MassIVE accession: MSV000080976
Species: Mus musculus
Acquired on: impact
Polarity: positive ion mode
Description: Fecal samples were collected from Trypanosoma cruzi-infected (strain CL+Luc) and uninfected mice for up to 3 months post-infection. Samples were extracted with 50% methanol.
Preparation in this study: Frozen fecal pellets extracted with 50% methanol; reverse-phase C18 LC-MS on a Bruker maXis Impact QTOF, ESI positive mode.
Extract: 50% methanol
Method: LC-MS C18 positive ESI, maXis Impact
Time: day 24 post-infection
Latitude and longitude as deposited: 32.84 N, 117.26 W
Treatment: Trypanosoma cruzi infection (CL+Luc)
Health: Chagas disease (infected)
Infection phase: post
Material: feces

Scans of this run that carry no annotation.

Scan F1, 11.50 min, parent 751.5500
117.095=8715 175.137=6865 395.255=6235 409.270=6767 424.276=6982 438.292=8739 447.297=6625 453.297=9765
467.313=7421 482.318=9999 496.334=6415 505.339=5966 511.339=7738 540.361=6825 679.462=6132 706.486=7060
709.473=6396 737.505=7289

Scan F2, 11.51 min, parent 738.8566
117.094=6581 175.137=3733 375.237=3838 431.281=5078 438.291=5200 447.295=3820 460.304=4555 467.308=5170
489.324=4113 496.331=5131 621.418=3852 665.448=3850 679.459=4487 721.162=4328 735.504=6664 735.837=9999
736.171=5151 736.498=6288

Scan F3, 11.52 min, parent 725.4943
380.248=726 389.253=660 409.269=773 438.289=1093 447.293=1055 467.312=1255 505.336=781 563.375=749
621.419=850 679.459=852 706.152=6040 706.486=6090 706.820=3801 707.155=1534 721.831=3039 722.164=1836
722.488=1022 725.497=9999

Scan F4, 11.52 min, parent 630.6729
90.981=256 117.095=395 158.967=427 226.954=749 409.272=344 431.278=275 432.270=345 438.286=560
439.287=261 447.295=276 454.292=251 460.301=315 467.304=370 496.331=479 505.331=281 512.325=451
595.371=266 630.675=9999

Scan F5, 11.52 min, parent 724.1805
409.271=439 438.291=495 447.295=537 467.311=503 496.332=417 505.333=440 563.375=506 621.418=444
679.460=560 706.152=2607 706.485=2145 706.818=1153 720.827=6625 721.161=9999 721.497=6298 721.830=3471
722.166=1326 722.494=657

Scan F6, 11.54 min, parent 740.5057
117.095=392 380.246=346 402.259=412 431.280=431 433.277=378 438.289=442 447.291=445 460.299=500
467.309=396 489.321=492 496.330=383 505.334=341 518.343=404 621.417=352 679.457=390 723.484=387
737.497=478 740.506=9999

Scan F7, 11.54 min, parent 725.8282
117.094=574 380.246=563 389.250=609 409.267=785 438.288=877 447.291=901 467.309=814 496.328=776
505.331=666 525.350=671 563.376=566 621.414=498 679.459=639 706.148=2785 706.482=2956 706.816=1723
707.150=614 725.830=9999

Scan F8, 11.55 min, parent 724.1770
389.253=890 409.268=887 438.289=995 447.292=1071 467.307=1052 496.328=947 505.331=845 563.373=889
621.415=1073 679.456=1105 706.150=2431 706.484=2890 706.819=1106 720.823=6279 721.159=9999 721.493=6396
721.828=3174 722.160=1261

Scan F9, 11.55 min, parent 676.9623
99.084=5421 117.094=6139 133.089=3966 233.176=4097 432.268=4127 438.290=4668 447.290=4583 453.294=3936
467.307=4127 467.809=4288 526.344=4492 555.360=7329 635.417=3966 674.448=8004 674.696=9999 674.944=7579
675.196=6096 675.445=5257

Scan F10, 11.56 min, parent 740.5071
117.094=398 402.261=360 409.268=360 431.281=413 438.290=532 447.292=405 460.302=461 467.310=501
489.322=456 496.331=367 505.335=289 518.344=352 547.364=338 665.441=315 679.460=370 723.485=342
737.497=484 740.506=9999

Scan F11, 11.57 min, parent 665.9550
117.095=3066 226.954=2622 389.252=2403 417.269=3225 446.289=2690 447.292=2734 467.308=3361 475.305=2946
489.320=2479 496.334=4301 504.327=3308 533.346=2893 554.370=2374 663.445=5371 663.690=9999 663.944=7646
664.195=3972 665.952=3925

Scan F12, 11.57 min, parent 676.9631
117.095=7725 175.136=4035 389.243=4741 409.270=4834 410.259=4787 438.292=4334 460.302=4852 468.302=4679
504.327=4694 505.322=4521 511.336=4334 554.375=4568 563.369=5229 583.393=3798 674.441=4819 674.696=9999
674.952=6768 675.447=5732

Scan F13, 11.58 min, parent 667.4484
117.094=708 175.137=754 226.955=799 395.245=582 446.286=778 447.287=705 467.307=1042 475.304=543
482.311=608 497.326=819 526.342=577 533.342=540 577.382=531 649.437=783 663.947=875 664.198=668
664.445=674 667.447=9999

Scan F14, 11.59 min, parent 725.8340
117.095=444 380.250=485 389.254=492 409.271=810 438.290=810 447.295=712 467.311=755 467.812=403
496.333=669 505.336=509 525.353=632 563.377=481 621.419=550 679.462=660 706.153=689 706.488=803
706.821=475 725.834=9999

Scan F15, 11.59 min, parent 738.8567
117.095=7817 409.270=8158 431.281=8359 433.280=7358 438.292=7470 447.295=8339 460.304=8354 467.311=7948
489.324=9999 496.332=7441 505.336=6679 518.344=6347 525.353=6728 607.406=6367 621.421=7040 665.446=6723
679.459=8603 723.488=7568

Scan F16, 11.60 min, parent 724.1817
117.095=3471 380.249=3803 389.253=4572 409.270=4587 438.291=6337 447.295=5966 467.313=6313 496.332=4936
505.335=4963 525.353=4008 563.376=4365 621.419=4685 679.462=4956 706.150=3715 706.488=3796 720.827=6811
721.161=9999 721.495=6581

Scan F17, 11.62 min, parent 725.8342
117.095=438 380.248=517 389.254=499 409.270=599 438.290=743 438.792=379 447.294=676 467.310=786
467.813=380 496.332=709 505.336=571 525.353=502 554.373=408 563.377=538 621.419=573 679.461=643
706.487=366 725.834=9999

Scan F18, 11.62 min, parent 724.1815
117.095=6562 175.137=5224 380.249=5449 389.253=6576 409.270=7992 438.290=9628 447.295=9101 467.311=9999
496.333=8193 505.336=7284 525.352=6664 554.375=5034 563.378=7001 621.418=7655 679.462=9418 720.828=5200
721.162=6791 721.495=5566

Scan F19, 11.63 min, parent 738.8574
117.095=8525 175.137=7626 389.254=7602 409.269=8920 431.282=8241 438.291=9999 447.293=8153 460.305=9164
467.311=9379 489.324=8305 496.332=8246 505.338=7729 518.345=7792 525.353=7016 621.420=8368 665.445=6933
679.463=8193 723.488=7065

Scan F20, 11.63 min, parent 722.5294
117.095=5053 380.249=5580 389.253=6284 409.269=8061 438.291=9999 438.792=4189 447.294=7968 467.311=8261
467.813=5078 496.332=7465 496.833=4023 505.336=6161 525.353=6586 554.374=4326 563.377=5873 621.419=6010
679.460=7197 720.827=4563

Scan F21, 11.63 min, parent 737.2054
117.095=7485 389.253=6894 402.261=8144 409.270=8290 431.282=9867 433.281=7353 438.290=9057 447.295=7699
460.304=9730 467.312=9086 489.323=9999 491.320=6791 496.333=8188 518.345=7939 525.352=7304 547.364=7509
679.460=7299 723.487=7529

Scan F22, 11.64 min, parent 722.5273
117.094=5341 175.136=4148 380.247=5737 389.252=6445 409.268=8700 438.289=9633 438.793=4428 447.293=8368
467.309=9999 467.810=4472 496.331=7885 496.831=4807 505.335=6772 525.352=6733 554.372=5615 563.375=6440
621.417=6606 679.459=7919

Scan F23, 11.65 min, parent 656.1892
117.095=325 133.089=372 388.245=298 438.788=348 446.286=348 460.303=369 467.304=329 468.301=298
490.308=392 497.322=296 505.329=323 511.336=497 526.345=351 540.360=310 569.379=347 591.381=293
652.686=396 656.189=9999

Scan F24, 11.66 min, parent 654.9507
117.094=7314 157.127=6137 402.268=4982 409.268=5424 446.288=5673 453.289=5000 482.313=7011 497.324=5834
505.325=5141 511.335=5322 533.347=5532 554.370=4643 577.380=6015 584.382=4751 652.431=7026 652.693=9999
652.937=6635 653.191=6298

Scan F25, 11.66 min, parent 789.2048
117.095=480 157.125=361 438.291=398 446.286=384 467.311=409 475.306=390 496.333=332 504.326=399
533.348=397 563.374=381 621.419=338 679.458=373 725.836=375 737.500=373 740.174=359 740.508=476
740.840=388 789.206=9999

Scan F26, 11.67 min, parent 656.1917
117.094=329 133.090=314 388.244=368 403.254=335 424.266=319 438.297=317 447.289=455 467.313=327
468.301=317 504.329=323 505.336=311 518.343=372 525.349=361 526.348=342 554.371=326 562.372=310
652.937=445 656.189=9999

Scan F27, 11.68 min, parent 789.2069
117.094=325 157.125=310 388.246=290 409.269=284 417.265=302 438.289=376 446.287=327 447.293=352
467.311=386 475.308=311 496.332=313 504.330=326 533.349=283 679.461=360 740.174=315 740.513=339
740.845=287 789.206=9999

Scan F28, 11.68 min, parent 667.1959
117.094=439 226.954=398 409.269=657 438.287=565 447.293=452 460.303=400 467.311=570 496.332=459
505.333=358 525.352=570 525.850=329 547.373=424 554.371=475 562.367=334 563.367=358 583.392=502
612.925=350 667.196=9999

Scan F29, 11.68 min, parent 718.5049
117.095=7968 157.126=3527 175.136=6835 186.128=3774 233.177=4167 380.248=4865 389.253=6889 409.269=8022
438.289=9770 447.293=9999 467.311=9106 496.332=7714 505.336=9647 525.352=6088 554.372=4438 563.377=7382
621.418=6816 679.461=7914

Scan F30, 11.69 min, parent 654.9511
99.085=4863 117.096=7211 409.273=4201 453.292=5307 467.315=6259 482.312=5390 483.305=4575 496.334=5034
511.334=5541 525.358=7416 534.342=4575 612.415=5493 621.416=4846 652.438=4387 652.686=9999 652.935=4931
653.186=4660 653.435=4267

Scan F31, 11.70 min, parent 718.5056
117.094=9916 175.136=6430 233.178=4091 351.228=3789 380.248=5790 389.253=7065 409.269=8710 438.290=9584
447.294=9999 467.311=8998 496.333=6708 505.336=8808 525.352=5497 554.373=4133 563.377=7885 583.395=3762
621.420=7626 679.460=8461

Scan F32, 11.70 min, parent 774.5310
117.095=449 175.137=407 409.267=361 424.277=493 438.292=437 447.294=365 453.297=556 467.309=347
482.316=395 496.332=407 511.336=451 540.359=408 709.474=345 725.500=1006 725.833=1191 726.168=721
755.185=387 774.533=9999

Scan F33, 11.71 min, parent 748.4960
117.095=233 424.276=159 447.294=168 482.320=154 725.500=8857 725.834=9999 725.949=162 726.168=6220
726.413=154 726.504=3503 726.834=1341 727.170=645 727.508=160 744.841=1190 745.177=1004 745.514=1134
745.849=431 746.184=215

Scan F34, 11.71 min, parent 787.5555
117.095=8871 409.269=6620 417.267=6855 438.288=7592 446.288=8163 447.294=6254 467.314=6855 475.311=9062
496.334=6684 504.330=9999 505.335=8832 533.349=9789 562.370=8778 563.379=6410 679.460=6991 740.509=7284
753.499=6415 784.530=6830

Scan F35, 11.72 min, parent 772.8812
117.095=3652 409.268=3674 424.276=3369 438.288=4487 447.296=3152 453.297=2844 482.315=3105 496.332=3069
511.335=2885 569.377=2990 679.462=3086 725.501=9999 725.832=9496 726.167=6088 737.502=3354 769.528=5566
769.860=6694 770.193=3462

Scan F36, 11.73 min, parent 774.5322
117.095=445 409.270=330 424.274=407 438.290=515 447.294=327 453.296=396 467.309=410 482.318=538
496.333=379 511.339=374 540.361=435 569.380=379 725.499=713 725.834=958 726.169=605 726.501=354
737.504=333 774.533=9999

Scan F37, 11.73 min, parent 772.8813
117.095=3706 175.136=2702 409.269=3000 424.276=3579 438.288=3137 453.297=4060 467.309=2470 482.317=3474
511.337=2798 525.354=2878 540.358=2666 725.501=7026 725.834=9999 726.167=5234 726.502=2558 737.505=2700
769.526=3020 769.860=3235

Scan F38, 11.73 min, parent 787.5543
99.085=7841 117.094=9687 157.126=8813 175.137=8905 409.269=9208 438.291=8568 446.285=8256 447.293=8061
467.310=7162 475.305=9999 496.335=6786 504.330=8329 505.334=7089 562.372=7529 563.377=9145 591.392=6850
621.414=8363 679.460=8612

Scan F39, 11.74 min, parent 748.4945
438.292=142 447.298=146 725.499=9335 725.703=176 725.834=9999 726.169=6420 726.251=197 726.503=3801
726.734=156 726.838=1828 727.172=655 744.503=196 744.844=1954 745.180=2680 745.514=1478 745.845=973
746.179=305 746.508=198

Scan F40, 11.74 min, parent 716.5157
117.094=3330 175.137=4421 380.248=3488 389.254=3296 409.269=3825 438.293=4863 447.295=3803 467.312=4470
496.330=3095 496.836=2619 505.337=3391 525.352=3164 563.377=3164 621.420=3012 679.460=3056 714.476=5751
714.729=9999 714.977=8954

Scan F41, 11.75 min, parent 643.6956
117.096=4672 409.265=3916 431.286=3530 438.289=4541 447.295=3737 453.297=3620 460.304=3562 467.308=3635
496.335=5844 525.353=3930 548.355=3457 570.373=3545 584.384=3249 640.408=6352 640.911=7284 641.429=9999
641.686=3708 641.931=6718

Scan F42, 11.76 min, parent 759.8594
157.127=446 402.263=464 409.270=533 431.283=515 433.278=469 438.290=471 447.295=434 460.303=594
467.313=658 489.324=669 496.332=486 679.460=514 737.505=635 740.176=2284 740.510=2807 740.842=1665
741.178=629 759.857=9999

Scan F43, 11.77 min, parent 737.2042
117.095=7900 175.137=6059 389.256=6410 402.261=7172 409.272=7695 431.281=9364 438.290=9682 447.296=7475
460.302=9730 467.311=8290 467.812=5707 489.324=7250 496.334=9999 505.335=6059 518.346=6010 679.459=6284
723.490=6191 735.454=5683

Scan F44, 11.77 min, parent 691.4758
117.095=1771 175.138=2634 410.256=1422 467.320=1556 468.300=1471 497.325=1966 548.356=1477 554.371=1348
591.389=1396 620.415=1514 677.948=1440 678.450=2763 688.460=1416 688.957=8632 689.212=9633 689.462=9999
689.711=6508 689.964=2132

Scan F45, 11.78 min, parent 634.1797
90.981=418 158.968=743 226.954=1367 362.929=315 409.269=255 432.275=257 438.290=249 467.303=227
475.313=220 489.319=271 504.328=235 518.353=353 525.350=308 621.424=268 630.928=403 631.407=572
632.406=440 634.179=9999

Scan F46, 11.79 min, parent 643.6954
117.094=4741 374.231=4091 380.246=5629 396.244=4575 402.265=5703 409.265=4426 438.292=6093 439.285=4575
454.284=4111 467.316=8149 483.309=4296 496.331=7148 525.354=7704 554.367=4353 583.393=4296 640.415=9315
640.908=9999 641.429=9130

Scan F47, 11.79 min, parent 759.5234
117.095=665 175.136=424 402.260=434 409.271=614 431.281=683 438.289=540 447.294=484 460.303=576
467.312=741 489.321=484 496.332=575 518.348=545 723.494=439 740.174=1032 740.510=1013 740.845=890
755.850=434 759.523=9999

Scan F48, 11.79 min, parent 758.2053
117.095=2195 175.135=2168 389.254=1814 431.283=1907 438.293=1842 460.303=2068 467.310=2261 496.335=2019
518.346=2009 547.365=2301 679.458=1910 737.503=1910 740.174=3901 740.508=4289 754.849=8295 755.184=9999
755.520=7255 755.853=3154

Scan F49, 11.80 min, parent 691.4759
115.079=2146 117.095=3545 226.955=2790 410.257=2300 447.295=2199 467.307=2336 468.306=2636 496.334=2617
504.329=2173 526.342=2445 563.374=2127 621.405=2263 678.460=3791 688.960=5346 689.210=9379 689.460=9999
689.716=4172 689.963=2517

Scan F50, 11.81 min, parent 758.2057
117.095=4089 409.271=3608 431.283=3640 438.290=5224 447.295=3147 460.305=4421 467.315=3664 489.325=3696
496.336=4677 525.357=3164 679.466=3117 737.502=3542 740.177=5336 740.508=4223 754.850=6855 755.187=9999
755.520=6620 755.859=3903

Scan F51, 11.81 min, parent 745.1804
380.250=566 389.256=618 409.271=814 438.292=835 438.793=586 467.315=995 496.334=1021 496.835=578
621.422=563 725.502=8490 725.837=8749 726.171=4902 726.503=2478 726.838=997 737.506=731 741.514=1625
741.849=784 745.184=9999

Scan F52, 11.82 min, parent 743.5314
117.095=301 389.252=311 409.270=353 438.293=327 447.295=423 467.313=420 496.335=391 505.341=305
725.502=2676 725.836=2644 726.172=1543 726.504=432 740.177=6806 740.511=9999 740.847=7177 741.181=3322
741.515=1487 741.849=480

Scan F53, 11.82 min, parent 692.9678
117.095=944 133.089=830 157.129=667 175.137=669 439.285=709 447.295=697 467.318=730 468.308=811
482.316=669 496.328=686 497.322=674 505.332=667 511.341=709 555.362=749 689.465=1592 689.720=907
691.462=874 692.967=9999

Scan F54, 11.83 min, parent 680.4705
99.087=1178 117.095=1714 446.289=1196 497.319=1061 497.821=1053 525.353=1471 526.346=1308 533.356=1431
591.384=1039 667.199=1548 667.440=1169 677.411=5756 677.710=1174 677.956=7450 678.210=9999 678.458=9955
678.709=4404 678.958=1615

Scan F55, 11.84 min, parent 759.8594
117.095=434 402.263=315 409.272=406 431.285=481 438.292=429 447.295=407 460.303=455 467.312=410
489.325=474 489.826=289 496.333=339 505.335=323 518.347=330 679.464=296 737.507=391 740.179=331
740.509=310 759.860=9999

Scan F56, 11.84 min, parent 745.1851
380.250=597 389.255=502 409.272=752 438.292=868 447.298=742 467.313=875 496.334=843 505.337=552
525.355=696 563.380=561 679.461=619 725.502=3798 725.837=4255 726.169=2264 726.504=1072 737.507=606
741.516=557 745.184=9999

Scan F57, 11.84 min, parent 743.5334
389.256=668 409.272=788 438.293=915 447.295=770 496.335=730 505.339=721 525.352=720 621.422=647
679.463=743 725.501=2719 725.839=2995 726.172=1539 737.505=696 740.178=6171 740.513=9999 740.846=6191
741.180=3269 741.515=1165

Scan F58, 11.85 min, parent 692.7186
117.096=618 402.265=657 409.267=525 410.266=614 447.290=459 453.297=549 467.311=617 475.313=554
489.321=467 497.328=488 504.333=485 518.349=506 525.354=643 621.417=523 689.217=606 689.462=897
689.716=525 692.718=9999

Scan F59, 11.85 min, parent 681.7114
117.096=585 417.270=451 424.283=422 468.302=440 482.320=422 526.343=540 533.351=540 555.369=413
577.379=520 599.407=422 667.201=408 678.204=1318 678.418=769 678.459=1380 678.707=1235 678.961=577
679.452=537 681.711=9999

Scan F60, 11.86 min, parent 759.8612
117.096=356 373.245=305 389.257=335 402.264=441 409.273=390 431.285=447 433.282=346 438.293=499
447.297=327 460.305=400 467.314=488 489.328=477 496.335=472 518.346=348 525.354=368 679.464=318
737.507=311 759.862=9999

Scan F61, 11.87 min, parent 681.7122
403.257=438 447.291=314 461.295=469 467.314=354 468.302=311 475.309=377 482.316=411 504.333=371
519.340=366 562.374=339 577.381=302 584.391=328 678.213=1000 678.453=904 678.710=1055 678.964=384
679.461=373 681.712=9999

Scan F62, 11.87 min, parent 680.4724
117.095=2276 133.090=2378 157.128=2478 410.264=2253 454.290=1842 475.311=1997 504.329=1764 505.337=1857
533.355=1880 584.391=1981 613.413=1965 667.452=1927 677.415=9398 677.959=6464 678.211=7216 678.458=9999
678.713=5165 678.961=3488

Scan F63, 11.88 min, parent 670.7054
175.140=379 439.279=428 447.288=442 497.324=411 533.354=425 540.360=423 584.393=471 591.392=406
656.191=538 656.451=831 666.953=694 667.200=3549 667.452=3010 667.704=1885 667.784=377 667.952=959
668.205=377 670.706=9999

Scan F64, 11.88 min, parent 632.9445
158.969=4860 226.956=9999 380.254=2317 409.273=2822 438.293=3930 461.292=2519 467.314=2583 489.320=2392
496.332=3249 519.353=2115 525.354=3010 547.363=2002 554.378=2732 577.378=2418 583.396=2683 583.901=2002
584.389=2015 631.411=6122

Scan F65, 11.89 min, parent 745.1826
380.249=472 389.254=503 409.270=705 438.291=856 447.297=662 467.312=909 496.333=640 505.338=462
525.354=634 554.375=505 563.379=483 621.421=458 679.463=518 725.500=1009 725.836=1221 726.171=733
737.503=651 745.183=9999

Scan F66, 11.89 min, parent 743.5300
117.095=2137 389.255=2197 409.271=2761 438.290=3022 447.296=2832 467.312=3076 496.333=2968 505.337=2086
525.355=2790 679.460=2561 725.503=3630 725.838=3347 726.172=1988 737.504=3029 740.176=5434 740.510=9999
740.847=4848 741.180=2763

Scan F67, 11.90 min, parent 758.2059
117.096=8676 175.136=6450 389.253=5478 402.262=7094 409.271=7651 431.283=7265 433.282=6054 438.291=7880
447.295=8022 460.303=9999 467.312=6567 489.323=9960 496.333=6118 518.344=5766 621.419=6069 679.464=6874
723.487=6288 737.504=6782

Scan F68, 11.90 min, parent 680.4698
117.095=3955 175.138=2705 388.243=2558 417.267=2678 431.285=2575 433.282=2502 438.290=2907 446.288=2575
496.330=2668 547.362=2715 554.366=2788 562.372=3027 620.417=2934 677.409=9999 677.951=5703 678.208=9228
678.459=9125 678.702=3174

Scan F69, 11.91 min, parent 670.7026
117.096=357 439.279=357 453.301=383 461.288=372 468.300=347 482.318=352 504.328=362 555.368=456
562.377=555 591.398=505 642.931=348 656.441=417 667.198=2167 667.447=1958 667.702=962 667.956=680
668.207=423 670.704=9999

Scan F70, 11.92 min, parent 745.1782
380.248=482 389.252=456 409.268=701 438.288=809 447.293=527 467.310=867 467.811=482 496.331=705
496.832=437 505.334=476 525.350=605 554.372=439 621.418=440 679.457=588 725.499=504 725.833=552
737.499=619 745.179=9999

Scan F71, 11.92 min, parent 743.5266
117.094=5068 380.247=4394 389.252=4619 409.268=7670 438.288=7680 447.293=6674 467.310=8183 496.331=6557
505.333=5790 525.353=6298 563.376=4499 621.416=4892 679.460=6093 725.828=4570 737.500=6284 740.171=5405
740.504=9999 740.841=5268

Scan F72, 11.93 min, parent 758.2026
117.094=9647 409.268=8544 431.281=8598 433.277=7665 438.288=9999 447.290=9584 460.300=9154 467.311=9955
489.322=9872 496.331=9189 505.335=8632 518.345=8207 525.351=9174 547.364=7665 621.417=8368 679.457=8612
723.487=8622 737.503=7812

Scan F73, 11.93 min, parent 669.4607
158.968=1816 226.955=3213 388.244=2035 447.286=1835 475.310=2035 497.323=1659 504.332=2329 525.345=1659
555.368=2010 591.385=2035 665.950=2585 666.203=5283 666.458=6982 666.707=2697 666.949=7934 667.199=8695
667.443=9999 667.695=4108

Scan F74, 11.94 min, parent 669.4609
117.095=2192 157.126=1726 158.969=1752 226.955=5205 381.239=1701 395.252=1777 417.267=1733 475.307=1853
621.418=1733 665.958=2571 666.211=5419 666.456=6523 666.710=3300 666.948=7187 667.195=8637 667.444=9999
667.697=4360 667.790=1891
